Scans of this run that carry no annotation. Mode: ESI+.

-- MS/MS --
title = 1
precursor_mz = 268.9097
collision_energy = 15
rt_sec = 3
Mass,intensity
110.9745,314
120.0634,392
120.9560,275
140.9604,235
162.9719,226
171.0964,294
182.9350,999
185.7903,275
192.9158,404
209.9419,265
210.8812,647
212.8713,333
216.9378,317
226.9225,294
234.9318,226
243.1857,530
249.8889,343
254.0264,294

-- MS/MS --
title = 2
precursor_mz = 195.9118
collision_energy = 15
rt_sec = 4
Mass,intensity
109.0054,410
118.9183,246
120.9542,262
121.0787,425
122.9689,426
136.9292,360
138.9630,704
156.9765,999
158.9717,229
161.9797,229
162.9756,262
168.8930,344
191.8737,262

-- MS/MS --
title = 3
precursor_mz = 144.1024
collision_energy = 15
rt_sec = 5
Mass,intensity
102.0150,159
119.6361,170
144.1046,999

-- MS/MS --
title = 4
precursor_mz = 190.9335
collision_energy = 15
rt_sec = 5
Mass,intensity
107.0477,139
107.0527,149
117.0585,199
132.8997,126
132.9063,999
145.0998,149
150.9160,458
170.9872,175

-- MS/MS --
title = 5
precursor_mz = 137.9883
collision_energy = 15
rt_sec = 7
Mass,intensity
100.9593,737
108.0305,555
121.1388,999
123.0128,851
123.8515,962
131.0554,518

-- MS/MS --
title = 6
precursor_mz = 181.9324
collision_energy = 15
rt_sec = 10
Mass,intensity
100.9321,472
102.9350,416
133.0120,472
135.0154,389
137.9693,916
139.0693,500
140.0483,999
163.1876,583
166.9842,527
173.8616,833

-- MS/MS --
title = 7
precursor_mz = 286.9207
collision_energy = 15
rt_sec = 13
Mass,intensity
130.9091,185
156.8873,129
170.8634,90
180.8613,116
182.8784,95
186.0799,90
192.8709,129
199.8563,103
203.8584,99
209.8744,999
210.8797,546
212.8638,262
222.9194,99
223.1889,112
227.8822,549
227.8905,104
228.8778,138
228.8949,116

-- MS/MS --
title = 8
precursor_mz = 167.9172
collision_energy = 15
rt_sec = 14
Mass,intensity
136.4617,999

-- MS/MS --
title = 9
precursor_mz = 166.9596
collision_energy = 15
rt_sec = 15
Mass,intensity
106.0889,610
111.0601,615
113.9665,640
136.1092,999
139.1395,948
141.9100,384
143.1059,483
150.0471,359
154.8732,538

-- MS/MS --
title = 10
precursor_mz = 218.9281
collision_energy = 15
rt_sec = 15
Mass,intensity
130.9289,999
132.9055,254
135.9403,254
138.9636,338
143.0745,322
149.9293,305
171.8594,559
180.9594,305
192.1420,457
205.8661,322
211.8649,372

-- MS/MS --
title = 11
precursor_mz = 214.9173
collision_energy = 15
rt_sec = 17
Mass,intensity
115.0559,469
118.9194,212
118.9233,624
122.9491,510
128.9460,449
131.0616,999
132.8945,510
132.9067,387
136.9348,306
138.9637,428
160.0780,408

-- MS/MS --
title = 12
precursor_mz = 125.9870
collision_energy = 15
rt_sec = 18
Mass,intensity
101.1700,352
103.3231,537
106.2550,352
106.9904,389
111.8005,333
114.0765,333
118.3455,439
118.6118,296
120.8911,533
123.6106,999

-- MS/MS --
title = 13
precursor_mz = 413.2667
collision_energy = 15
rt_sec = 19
Mass,intensity
208.9767,475
216.8268,459
238.9223,770
240.8887,573
245.2262,410
249.8370,999
261.1048,950
265.8058,753
291.6949,508
293.8150,475
310.8321,573
320.0600,426
333.3452,491
339.8318,426
345.8087,410
371.1787,491
372.4303,475
373.2813,475

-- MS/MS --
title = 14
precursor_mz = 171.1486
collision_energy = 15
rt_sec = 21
Mass,intensity
120.9525,500
126.0134,500
134.9408,999

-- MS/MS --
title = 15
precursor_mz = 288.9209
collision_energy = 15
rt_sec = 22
Mass,intensity
103.9572,484
113.8736,454
129.0062,848
130.9104,484
134.9023,696
137.9651,575
156.8893,454
157.0569,999
166.9306,545
179.9014,575
209.8750,545
210.8719,424
212.8683,484
227.8803,605
228.8837,454
229.8794,575
252.9001,787
254.9375,666

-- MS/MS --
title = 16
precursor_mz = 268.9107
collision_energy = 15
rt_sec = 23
Mass,intensity
132.9045,682
156.0619,756
166.9178,903
167.0859,645
169.2113,645
170.9986,608
182.9396,811
185.1403,681
196.8429,571
198.9326,999
208.1703,756
208.8882,626
210.8782,611
226.9193,682
229.9431,682
230.0504,607
244.9353,645
254.0616,627

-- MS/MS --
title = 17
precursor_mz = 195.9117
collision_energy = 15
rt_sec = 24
Mass,intensity
118.9225,292
119.9723,369
124.8949,369
138.9653,907
142.1897,430
156.9757,261
161.9449,999
165.0703,261

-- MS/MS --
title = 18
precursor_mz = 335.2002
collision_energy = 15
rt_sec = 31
Mass,intensity
109.9640,505
112.9229,749
129.1031,728
133.9921,388
149.9292,397
161.8822,541
171.8550,504
171.8611,999
206.8772,460
208.8702,559
208.9992,450
236.8861,902
239.0049,379
245.8492,379
255.8861,424
259.8712,640
268.1483,424
295.1893,451

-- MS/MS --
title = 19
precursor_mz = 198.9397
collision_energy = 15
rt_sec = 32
Mass,intensity
101.9515,229
102.9453,237
108.9616,180
111.8921,180
112.9239,289
116.9350,265
118.9643,253
126.9762,566
140.9198,241
141.0777,241
142.9490,291
142.9543,218
156.9659,289
158.9000,193
158.9280,373
161.9811,313
166.9447,361
197.0795,999

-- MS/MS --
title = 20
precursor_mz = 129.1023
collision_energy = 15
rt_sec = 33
Mass,intensity
128.0036,999

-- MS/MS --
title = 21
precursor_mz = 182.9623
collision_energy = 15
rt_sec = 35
Mass,intensity
123.9183,919
133.9497,579
140.1180,380
146.5302,300
148.2916,300
170.3165,699
174.6994,999

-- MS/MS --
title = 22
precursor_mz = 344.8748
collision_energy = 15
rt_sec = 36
Mass,intensity
153.0348,73
155.1145,60
164.0488,83
164.9204,999
167.0781,57
180.8943,83
208.0365,57
210.0745,73
212.8369,70
214.0552,140
215.0579,52
217.0625,182
272.7003,68
278.1433,94
290.1291,57
318.7945,52
328.1099,109
331.0978,86

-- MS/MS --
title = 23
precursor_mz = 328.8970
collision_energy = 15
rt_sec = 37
Mass,intensity
112.0895,49
164.9179,103
164.9283,353
166.9210,41
174.0701,41
180.8947,47
185.8162,73
186.9129,999
187.2028,41
196.8676,399
196.8770,66
197.1774,41
202.8834,138
206.0823,47
266.8637,233
284.1281,52
284.8643,228
288.8643,106

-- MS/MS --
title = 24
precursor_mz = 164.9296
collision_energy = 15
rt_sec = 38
Mass,intensity
100.8634,820
102.9786,731
110.0497,518
114.9164,571
118.1530,571
123.8932,535
126.0537,981
132.9454,624
134.8874,820
135.8217,500
143.9929,696
146.1917,535
148.1776,606
149.0403,696
150.0329,678
159.1206,571
159.9359,999
164.9272,678

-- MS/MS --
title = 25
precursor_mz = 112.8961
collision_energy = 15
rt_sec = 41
Mass,intensity
107.1314,999

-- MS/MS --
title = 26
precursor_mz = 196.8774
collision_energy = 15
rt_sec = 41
Mass,intensity
110.0704,999
110.8903,161
111.0662,473
112.0560,258
115.0839,183
119.0393,204

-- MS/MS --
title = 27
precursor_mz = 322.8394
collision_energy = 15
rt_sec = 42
Mass,intensity
115.0196,297
119.0599,312
124.0853,297
164.9261,250
166.0836,780
167.1163,312
169.0959,297
180.9018,999
182.0606,656
186.9137,484
190.0092,328
193.0591,297
211.9791,297
212.1041,328
304.0735,359

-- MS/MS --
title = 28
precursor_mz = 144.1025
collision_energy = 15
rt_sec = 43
Mass,intensity
102.0555,20
144.1023,999

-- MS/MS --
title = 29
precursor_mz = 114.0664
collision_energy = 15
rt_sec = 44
Mass,intensity
113.0258,173
114.0653,999
114.1266,209

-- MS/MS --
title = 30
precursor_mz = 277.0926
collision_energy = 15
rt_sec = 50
Mass,intensity
113.0582,67
114.0665,999
114.0929,63
115.0591,43
115.0695,95
122.0604,43
124.8589,43
132.0461,44
150.0760,72
164.0325,84
175.0128,43
195.1098,60
201.0460,225
202.0497,122
219.0505,87
235.1079,43
235.1232,47
259.0552,54

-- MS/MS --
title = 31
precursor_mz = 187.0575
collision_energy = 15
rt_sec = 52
Mass,intensity
100.1120,259
104.9909,426
108.0461,268
109.0158,157
110.0584,592
110.0630,157
129.0201,999
130.0636,166
130.8703,148
139.0006,379
141.0665,500
142.0984,139
144.1115,148
147.1207,248
160.1052,139
165.1064,148
176.1035,222

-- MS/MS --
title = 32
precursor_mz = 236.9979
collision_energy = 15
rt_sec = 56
Mass,intensity
100.0188,122
123.9962,39
126.0126,52
135.9944,122
154.0052,999
155.0099,53
223.0654,85

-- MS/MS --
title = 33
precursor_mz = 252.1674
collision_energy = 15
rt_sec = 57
Mass,intensity
112.0770,566
121.0353,596
124.0082,466
132.0845,649
146.0609,849
148.0395,483
151.0542,866
152.1086,466
157.1071,533
162.0767,999
163.0649,932
172.1263,932
175.1209,549
189.1015,500
206.1305,533
214.1132,500
234.0922,549
247.9683,483

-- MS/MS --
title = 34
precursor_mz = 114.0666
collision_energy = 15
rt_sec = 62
Mass,intensity
114.0646,770
114.0693,581
114.1269,999

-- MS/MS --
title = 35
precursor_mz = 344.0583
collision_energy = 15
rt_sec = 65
Mass,intensity
114.0020,84
115.0192,350
133.9422,118
135.0304,319
136.0597,120
141.1018,84
152.0579,999
170.0915,129
176.0073,98
181.0274,95
193.0134,90
195.0421,87
198.1157,176
199.0285,92
214.0820,104
215.0145,132
218.0716,188
344.0613,129

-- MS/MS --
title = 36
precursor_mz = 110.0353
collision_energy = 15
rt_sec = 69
Mass,intensity
110.0622,999

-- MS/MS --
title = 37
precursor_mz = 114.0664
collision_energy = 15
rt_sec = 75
Mass,intensity
101.8793,89
105.5899,161
114.0672,999

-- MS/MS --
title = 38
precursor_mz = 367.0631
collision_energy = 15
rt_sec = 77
Mass,intensity
120.0850,594
130.0664,789
136.0832,565
144.0806,999
147.0928,709
148.9928,886
159.0901,580
164.9219,580
181.1026,693
182.0571,644
183.0635,580
184.0780,950
197.0123,660
197.0744,628
203.9967,999
207.0899,660
210.0561,902
248.9810,596

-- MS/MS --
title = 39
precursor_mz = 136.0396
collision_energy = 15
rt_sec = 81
Mass,intensity
107.0718,417
110.0309,592
110.0354,999
110.0586,777
110.0620,794
119.0336,516
122.0809,908
136.0370,786
136.0421,901

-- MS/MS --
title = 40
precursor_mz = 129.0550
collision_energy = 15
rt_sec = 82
Mass,intensity
102.0470,473
114.0672,400
118.8229,999

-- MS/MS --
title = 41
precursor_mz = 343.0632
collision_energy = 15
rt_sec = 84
Mass,intensity
112.9919,579
130.9617,409
131.0015,522
136.0362,724
136.9313,420
147.1115,624
152.0135,534
165.0216,670
166.0849,420
169.0366,431
172.0259,613
189.0446,534
205.0244,375
258.0267,443
275.1760,522
286.0549,465
295.0438,999
328.1454,431

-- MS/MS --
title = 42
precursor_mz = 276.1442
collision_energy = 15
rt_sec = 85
Mass,intensity
112.9914,307
114.0667,437
117.0675,561
130.0646,753
131.9630,300
147.0676,315
147.0915,692
152.0804,338
159.0904,300
170.0624,515
171.0904,999
188.1151,464
188.1194,982
189.9603,430
220.0285,353
236.1650,415
276.1409,460
276.1477,339

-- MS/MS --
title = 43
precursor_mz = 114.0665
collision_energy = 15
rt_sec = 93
Mass,intensity
101.2121,759
102.5776,999
114.0645,599

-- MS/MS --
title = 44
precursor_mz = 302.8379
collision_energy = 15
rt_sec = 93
Mass,intensity
110.0699,999
110.0737,508
115.0871,603
128.0691,482
129.1031,612
140.0105,370
146.1304,362
158.0939,396
182.1267,457
189.1040,594
195.0759,525
202.8308,379
205.0049,396
226.1556,362
233.1382,663
247.0404,663
249.1457,525
254.1602,474

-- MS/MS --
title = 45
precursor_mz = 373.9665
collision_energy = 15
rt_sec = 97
Mass,intensity
129.1029,940
130.0508,471
136.0749,229
140.0461,193
143.8471,197
152.1424,183
181.1173,197
186.1252,285
188.0003,204
197.0679,999
199.1090,383
224.1409,208
232.1170,183
249.0663,448
295.0706,647
310.2023,299
313.9594,253
337.1981,204

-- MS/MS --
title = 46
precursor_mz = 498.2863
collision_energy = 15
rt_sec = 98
Mass,intensity
129.1040,150
195.0761,113
209.0934,215
209.1028,110
215.9964,165
227.1093,122
240.0256,791
253.9744,132
313.9694,110
319.9803,999
324.0126,165
343.1451,181
366.6660,120
372.2061,110
425.2197,268
431.7512,120
440.9271,134
484.7871,110

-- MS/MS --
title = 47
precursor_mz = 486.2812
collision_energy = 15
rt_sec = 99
Mass,intensity
129.1037,996
175.1203,999
196.1449,461
197.1315,611
275.1218,538
303.0993,430
312.1841,461
313.9699,645
325.0593,423
412.2333,500
423.2236,547
423.2351,452
440.2335,553
470.2954,476
473.0145,669
473.5201,538
480.9211,507
486.2851,661

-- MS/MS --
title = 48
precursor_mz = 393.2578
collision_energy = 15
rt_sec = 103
Mass,intensity
103.0754,567
110.0721,999
119.0492,900
120.0807,826
129.1019,811
136.0764,859
164.0016,551
166.9679,644
179.9708,553
182.0106,559
198.0906,592
198.1061,968
207.9885,599
220.0967,534
243.1487,526
254.1642,726
267.1416,626
320.8153,542

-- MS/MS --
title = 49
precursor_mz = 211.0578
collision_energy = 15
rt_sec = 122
Mass,intensity
100.0434,425
107.0500,820
107.0854,380
113.0411,470
113.0888,833
115.0559,999
122.0584,432
124.9974,802
147.0894,450
147.9034,440
151.0540,403
152.9780,403
180.0561,507
195.1022,440
196.2057,403
201.8686,410
208.9488,410
211.0594,887

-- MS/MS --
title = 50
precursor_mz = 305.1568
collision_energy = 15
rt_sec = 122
Mass,intensity
105.0687,47
117.0719,45
125.0736,49
128.0624,79
136.0755,54
139.0867,75
148.0761,52
153.0573,74
156.1001,44
207.1023,50
209.0473,116
238.1528,44
287.0518,52
287.0583,68
288.0559,64
288.1564,59
290.1355,57
305.1571,999

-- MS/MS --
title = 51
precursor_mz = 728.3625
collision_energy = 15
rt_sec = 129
Mass,intensity
116.9683,418
173.1274,418
267.0475,418
338.1509,460
396.6918,460
404.3528,446
433.2592,411
478.2480,482
496.2573,411
497.0670,531
526.5630,602
554.8097,453
605.8059,439
643.3387,439
644.2880,517
644.3304,475
666.9548,453
728.3677,999

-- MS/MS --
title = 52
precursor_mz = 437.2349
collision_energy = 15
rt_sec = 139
Mass,intensity
110.0721,21
120.0811,26
129.1026,12
144.0123,10
174.0229,68
195.0699,11
218.0117,28
225.1707,28
227.1144,8
231.1237,20
239.0601,11
270.1919,11
309.0909,15
355.2805,22
383.2738,13
397.0681,17
397.0752,8
437.2350,999

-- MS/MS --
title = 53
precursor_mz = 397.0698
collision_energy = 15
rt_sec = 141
Mass,intensity
101.0733,293
103.0530,321
120.0801,897
135.0802,326
168.9966,396
174.0258,333
176.1061,315
186.0918,362
194.0305,293
209.0480,522
218.0104,655
221.1274,465
258.0439,396
273.0452,293
279.1455,327
285.1219,999
313.6610,299
380.1598,333

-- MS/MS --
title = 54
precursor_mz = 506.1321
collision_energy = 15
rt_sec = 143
Mass,intensity
261.0421,64
287.0576,524
288.0609,76
289.0553,155
313.0731,61
330.0999,999
331.1030,174
332.0974,318
333.1002,39
506.1311,374

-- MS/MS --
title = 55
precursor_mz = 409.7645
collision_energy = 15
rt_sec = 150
Mass,intensity
112.0870,174
120.0785,264
129.1040,291
136.0760,176
169.1065,999
169.1116,272
186.1279,164
189.0913,231
195.0460,179
197.1062,436
205.0336,146
219.1158,201
285.1996,365
285.2052,241
296.1654,222
313.1986,242
318.2245,198
398.2862,809

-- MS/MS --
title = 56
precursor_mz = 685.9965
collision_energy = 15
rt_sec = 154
Mass,intensity
225.0886,496
232.9863,490
239.1076,841
241.0734,769
248.9774,465
279.0310,489
407.1501,474
410.0590,467
443.7997,575
485.2172,834
541.6329,934
607.8392,489
617.4792,467
619.3629,654
639.6804,747
648.3235,999
672.7328,625
675.8339,554

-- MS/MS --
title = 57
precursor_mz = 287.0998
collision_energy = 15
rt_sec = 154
Mass,intensity
135.0795,503
144.0798,808
145.1010,472
147.0119,564
147.9837,999
170.0603,811
177.0524,647
185.0594,616
189.0130,698
201.0567,441
203.1094,452
209.0449,985
227.0761,482
230.0820,441
231.0758,513
242.1011,996
269.0908,441
287.0960,499

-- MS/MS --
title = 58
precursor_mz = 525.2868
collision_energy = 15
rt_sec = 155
Mass,intensity
525.2865,999

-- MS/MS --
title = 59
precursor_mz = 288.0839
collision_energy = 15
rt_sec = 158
Mass,intensity
106.0675,846
136.0711,626
144.9970,701
152.9770,835
153.0673,784
154.0775,719
170.0987,626
179.0475,596
184.0762,656
199.1032,656
201.1095,596
205.1025,671
209.0445,966
209.0522,723
218.0560,656
240.0492,686
242.1194,999
261.1326,582

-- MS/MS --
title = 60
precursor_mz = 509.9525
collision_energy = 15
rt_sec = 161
Mass,intensity
124.0765,674
129.1004,639
129.1046,583
205.1354,556
209.0909,649
226.1192,999
232.9860,893
304.1625,531
314.1913,514
337.1599,543
386.1826,670
387.1771,581
413.1772,952
426.0669,615
476.2484,506
491.7278,657
500.2287,607
509.9539,725

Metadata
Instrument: Waters SYNAPT G2-S
